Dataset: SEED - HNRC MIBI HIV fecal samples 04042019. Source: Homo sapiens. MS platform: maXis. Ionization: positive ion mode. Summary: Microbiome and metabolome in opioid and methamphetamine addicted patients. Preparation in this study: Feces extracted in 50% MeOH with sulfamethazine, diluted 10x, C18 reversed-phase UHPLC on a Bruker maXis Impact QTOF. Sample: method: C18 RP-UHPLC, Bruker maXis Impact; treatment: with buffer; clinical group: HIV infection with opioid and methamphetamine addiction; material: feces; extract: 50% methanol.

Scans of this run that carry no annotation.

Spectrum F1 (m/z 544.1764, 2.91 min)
tall [>33%] at m/z 138.091, 403.095.
medium [8-33%] at m/z 124.075, 308.094, 372.051, 385.085, 390.062, 404.099, 407.091.
short [<8%] at m/z 108.044, 168.065, 238.013, 340.082, 386.089, 391.062, 405.090, 408.093, 544.174.

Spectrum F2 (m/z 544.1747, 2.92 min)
tall [>33%] at m/z 138.092, 403.096.
medium [8-33%] at m/z 124.075, 139.095, 308.091, 372.059, 385.085, 390.066, 404.095, 405.094, 407.090.
short [<8%] at m/z 84.081, 129.103, 136.075, 340.078, 373.055, 386.086, 391.061.

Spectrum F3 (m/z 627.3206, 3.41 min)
tall [>33%] at m/z 627.320.
medium [8-33%] at m/z 569.312, 624.034.
short [<8%] at m/z 86.098, 159.087, 570.325, 625.041.

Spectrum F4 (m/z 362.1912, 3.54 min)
tall [>33%] at m/z 362.189.
medium [8-33%] at m/z 89.060, 120.080, 177.111.

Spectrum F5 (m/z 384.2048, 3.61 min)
tall [>33%] at m/z 384.205.
medium [8-33%] at m/z 89.060.
short [<8%] at m/z 133.085, 233.072.

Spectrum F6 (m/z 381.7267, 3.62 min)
tall [>33%] at m/z 89.058, 133.088, 233.072.

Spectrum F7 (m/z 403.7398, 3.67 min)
tall [>33%] at m/z 89.059, 133.086, 177.110.

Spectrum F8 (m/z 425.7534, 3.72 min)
tall [>33%] at m/z 89.060, 120.081, 133.085, 144.077, 177.111.
medium [8-33%] at m/z 233.071.

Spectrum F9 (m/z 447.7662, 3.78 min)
tall [>33%] at m/z 89.059, 133.086, 144.078, 177.111.
medium [8-33%] at m/z 80.054, 131.069, 221.141.

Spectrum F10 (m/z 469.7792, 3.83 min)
tall [>33%] at m/z 89.060, 133.085.
medium [8-33%] at m/z 80.056, 131.072, 144.079, 166.089, 177.110, 188.101, 196.083.

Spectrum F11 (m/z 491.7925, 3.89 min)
tall [>33%] at m/z 89.060, 133.085, 144.076, 166.089, 177.109, 188.101, 221.137.
medium [8-33%] at m/z 287.144.

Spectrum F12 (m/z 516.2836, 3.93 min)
tall [>33%] at m/z 516.284.
short [<8%] at m/z 89.059, 133.085, 144.077, 177.111, 513.272, 514.269.

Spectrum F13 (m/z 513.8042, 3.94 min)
tall [>33%] at m/z 89.060, 129.101, 133.085, 166.090, 177.110.

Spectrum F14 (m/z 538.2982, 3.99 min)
tall [>33%] at m/z 538.297.
medium [8-33%] at m/z 133.088, 177.112.
short [<8%] at m/z 87.043, 89.060, 102.068, 129.100, 134.090, 221.143.

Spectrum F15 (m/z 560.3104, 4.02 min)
tall [>33%] at m/z 560.310.
short [<8%] at m/z 86.097, 89.059, 129.104, 133.087, 143.117, 144.077, 177.115, 196.868, 557.293, 557.799.

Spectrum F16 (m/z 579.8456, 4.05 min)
tall [>33%] at m/z 73.027, 89.060, 133.085, 166.092, 177.113.
medium [8-33%] at m/z 86.098, 569.308.

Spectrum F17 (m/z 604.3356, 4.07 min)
tall [>33%] at m/z 604.335.
short [<8%] at m/z 89.060, 133.086, 144.077, 166.091, 177.111, 210.116, 221.135, 419.223, 479.268, 601.328, 601.835.

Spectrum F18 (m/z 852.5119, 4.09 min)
tall [>33%] at m/z 852.512.
short [<8%] at m/z 808.011.

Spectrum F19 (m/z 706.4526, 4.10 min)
tall [>33%] at m/z 706.453.
medium [8-33%] at m/z 644.007.
short [<8%] at m/z 120.081, 129.105, 645.011.

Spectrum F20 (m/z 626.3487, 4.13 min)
tall [>33%] at m/z 623.031.
medium [8-33%] at m/z 541.009, 624.032, 626.348.
short [<8%] at m/z 478.996, 559.019, 622.032.

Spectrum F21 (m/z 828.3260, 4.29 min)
tall [>33%] at m/z 301.155.
medium [8-33%] at m/z 302.158, 403.097, 528.180.

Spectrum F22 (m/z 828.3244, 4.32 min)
tall [>33%] at m/z 301.154.
medium [8-33%] at m/z 302.158, 403.099.
short [<8%] at m/z 303.165, 528.175.

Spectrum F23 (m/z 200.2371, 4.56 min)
tall [>33%] at m/z 200.238.
medium [8-33%] at m/z 116.142.

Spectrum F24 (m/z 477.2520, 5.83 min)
tall [>33%] at m/z 413.238, 431.246, 432.251, 449.258.
medium [8-33%] at m/z 395.228, 450.260.
short [<8%] at m/z 396.231, 414.245, 433.258, 451.260.

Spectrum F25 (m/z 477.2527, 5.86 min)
tall [>33%] at m/z 413.239, 431.247, 432.251, 449.259.
medium [8-33%] at m/z 395.227, 414.242, 450.261.
short [<8%] at m/z 396.231, 433.253, 435.241, 451.262, 467.273.

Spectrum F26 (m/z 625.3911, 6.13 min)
tall [>33%] at m/z 622.029.
medium [8-33%] at m/z 540.005, 623.032, 625.393.
short [<8%] at m/z 477.990, 558.019.

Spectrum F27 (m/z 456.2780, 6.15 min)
tall [>33%] at m/z 456.278.
short [<8%] at m/z 89.062, 133.089, 147.084, 156.077, 191.109, 243.128, 261.135, 305.163, 331.180, 349.191, 393.214, 407.217, 421.232, 437.241, 451.239, 453.264, 453.769.

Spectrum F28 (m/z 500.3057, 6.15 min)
tall [>33%] at m/z 500.304.
short [<8%] at m/z 89.061, 133.089, 144.079, 147.083, 177.116, 191.111, 199.098, 305.163, 349.186, 393.218, 437.242, 451.237, 465.253, 481.268, 495.264, 497.294, 497.801.

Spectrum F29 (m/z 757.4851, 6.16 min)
tall [>33%] at m/z 757.483.
short [<8%] at m/z 89.061, 133.083, 177.118, 465.234, 720.437, 720.941.

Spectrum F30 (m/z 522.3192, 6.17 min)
tall [>33%] at m/z 522.317.
short [<8%] at m/z 80.056, 89.061, 133.089, 144.079, 147.083, 177.115, 191.111, 221.142, 305.160, 349.190, 393.217, 437.247, 481.271, 495.264, 509.282, 519.310, 519.810.

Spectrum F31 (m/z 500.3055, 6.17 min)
tall [>33%] at m/z 500.304.
medium [8-33%] at m/z 133.088.
short [<8%] at m/z 89.061, 124.082, 127.040, 144.080, 147.082, 177.115, 259.208, 305.162, 349.189, 393.216, 437.243, 451.242, 481.270, 495.265, 497.292, 497.797.

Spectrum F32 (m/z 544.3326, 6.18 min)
tall [>33%] at m/z 544.331.
medium [8-33%] at m/z 133.088.
short [<8%] at m/z 89.061, 124.082, 144.078, 166.091, 177.116, 221.142, 305.163, 349.191, 393.214, 437.241, 451.235, 481.271, 525.296, 539.291, 541.324, 541.826.

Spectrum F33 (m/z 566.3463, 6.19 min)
tall [>33%] at m/z 566.345.
short [<8%] at m/z 87.046, 89.061, 102.068, 133.089, 147.086, 166.092, 177.114, 349.190, 393.214, 437.239, 481.268, 482.272, 495.264, 525.302, 539.291, 563.339, 563.836.

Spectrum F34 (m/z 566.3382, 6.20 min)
tall [>33%] at m/z 566.335.
medium [8-33%] at m/z 294.205.
short [<8%] at m/z 80.055, 89.059, 124.080, 133.084, 144.078, 184.072, 295.211, 296.209, 316.186, 437.231, 481.267, 525.283, 563.340.

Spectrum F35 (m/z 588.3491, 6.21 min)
tall [>33%] at m/z 316.186, 588.348.
medium [8-33%] at m/z 133.085, 317.188.
short [<8%] at m/z 89.060, 144.079, 147.082, 177.114, 188.103, 378.159, 393.215, 481.267, 525.286, 558.009, 569.315, 583.306, 585.338.

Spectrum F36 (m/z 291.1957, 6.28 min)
tall [>33%] at m/z 266.179, 284.189.
medium [8-33%] at m/z 81.998, 112.038, 128.002, 223.137, 225.153, 241.148, 259.157, 285.195.
short [<8%] at m/z 90.054, 142.989, 217.048, 235.061, 243.163, 254.210, 267.185, 276.191.

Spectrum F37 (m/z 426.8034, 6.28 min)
tall [>33%] at m/z 266.179, 284.191, 310.170, 328.179.
medium [8-33%] at m/z 90.055, 223.139, 241.147, 267.183, 285.194, 302.201, 311.172, 329.183, 346.190.
short [<8%] at m/z 183.175, 225.153, 259.157, 272.221, 399.213.

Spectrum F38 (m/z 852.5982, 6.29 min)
tall [>33%] at m/z 316.186, 581.383.
medium [8-33%] at m/z 310.168, 328.180, 399.218, 582.387.
short [<8%] at m/z 272.220, 329.183, 493.405, 537.398, 583.388, 757.470.

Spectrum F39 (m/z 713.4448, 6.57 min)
tall [>33%] at m/z 713.445.

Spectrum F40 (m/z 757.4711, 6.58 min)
tall [>33%] at m/z 757.472.

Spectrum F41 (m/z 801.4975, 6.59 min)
tall [>33%] at m/z 801.498.

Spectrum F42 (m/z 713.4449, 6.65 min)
tall [>33%] at m/z 713.445.

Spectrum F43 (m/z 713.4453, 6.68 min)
tall [>33%] at m/z 713.445.

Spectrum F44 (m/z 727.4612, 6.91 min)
tall [>33%] at m/z 727.461.
medium [8-33%] at m/z 725.445.

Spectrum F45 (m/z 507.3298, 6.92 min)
tall [>33%] at m/z 507.328.
medium [8-33%] at m/z 505.314.
short [<8%] at m/z 104.108, 184.074, 232.090, 381.192, 505.251.

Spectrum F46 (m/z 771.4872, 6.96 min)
tall [>33%] at m/z 771.486.
short [<8%] at m/z 321.152.

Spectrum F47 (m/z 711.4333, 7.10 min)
tall [>33%] at m/z 711.429.
short [<8%] at m/z 709.425.

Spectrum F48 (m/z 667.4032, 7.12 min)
tall [>33%] at m/z 667.403.
short [<8%] at m/z 345.243.

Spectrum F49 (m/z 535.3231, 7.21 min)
tall [>33%] at m/z 535.324.

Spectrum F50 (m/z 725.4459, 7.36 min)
tall [>33%] at m/z 725.446.
short [<8%] at m/z 101.059.

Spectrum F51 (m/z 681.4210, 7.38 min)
tall [>33%] at m/z 681.417.
short [<8%] at m/z 128.955.

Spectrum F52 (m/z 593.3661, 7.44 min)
tall [>33%] at m/z 593.365.
short [<8%] at m/z 128.954.

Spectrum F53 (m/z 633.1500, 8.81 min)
tall [>33%] at m/z 633.148.
medium [8-33%] at m/z 357.068.
short [<8%] at m/z 207.031, 223.066, 224.067, 225.058, 268.999, 269.993, 281.051, 283.048, 286.009, 299.063, 341.018, 343.014, 355.069, 356.071, 358.070, 373.103.

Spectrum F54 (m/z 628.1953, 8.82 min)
tall [>33%] at m/z 223.064, 266.998, 355.071, 356.071.
medium [8-33%] at m/z 73.048, 207.032, 224.063, 225.043, 281.051, 282.053, 285.008, 299.064, 341.018, 342.019, 357.070, 359.028, 371.102, 372.102.

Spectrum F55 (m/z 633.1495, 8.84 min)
tall [>33%] at m/z 633.152.
short [<8%] at m/z 223.064, 268.997, 286.012, 299.060, 343.023, 355.079, 356.064, 357.069, 358.074.

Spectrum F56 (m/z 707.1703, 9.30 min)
tall [>33%] at m/z 707.167.
short [<8%] at m/z 184.893, 223.060, 225.062, 244.846, 282.052, 283.052, 284.814, 341.019, 343.015, 355.069, 356.068, 357.068, 358.063.

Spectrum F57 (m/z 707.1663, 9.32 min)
tall [>33%] at m/z 707.168.
short [<8%] at m/z 184.889, 225.058, 355.069, 356.066, 357.065.

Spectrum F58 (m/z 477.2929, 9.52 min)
tall [>33%] at m/z 253.042, 309.104, 365.167.
medium [8-33%] at m/z 91.055, 147.116, 254.046, 310.109, 366.167, 461.264.
short [<8%] at m/z 80.948, 132.984, 184.890, 251.045, 363.169.

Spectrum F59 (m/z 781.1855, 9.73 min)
tall [>33%] at m/z 781.188.
short [<8%] at m/z 80.948, 184.888, 208.891, 225.062, 266.997, 268.996, 281.051, 282.060, 283.048, 343.016, 355.075, 356.064, 357.069, 359.033, 360.030, 361.028, 432.097.

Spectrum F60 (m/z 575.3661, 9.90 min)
tall [>33%] at m/z 209.055, 475.350, 476.358.
medium [8-33%] at m/z 210.057.
short [<8%] at m/z 80.951, 184.888, 476.304, 477.359.

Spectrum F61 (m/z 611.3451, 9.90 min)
tall [>33%] at m/z 475.352.
medium [8-33%] at m/z 209.056, 476.359, 575.366, 576.369.
short [<8%] at m/z 80.948, 138.904, 216.925, 609.418, 609.752.

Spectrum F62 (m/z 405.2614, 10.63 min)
tall [>33%] at m/z 405.262.
short [<8%] at m/z 80.945, 90.978.

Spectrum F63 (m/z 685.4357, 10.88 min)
tall [>33%] at m/z 685.436.

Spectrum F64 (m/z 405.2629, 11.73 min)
tall [>33%] at m/z 405.262.
medium [8-33%] at m/z 405.171.
short [<8%] at m/z 404.250.

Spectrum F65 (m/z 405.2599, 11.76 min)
tall [>33%] at m/z 405.260.
short [<8%] at m/z 132.986, 339.156.
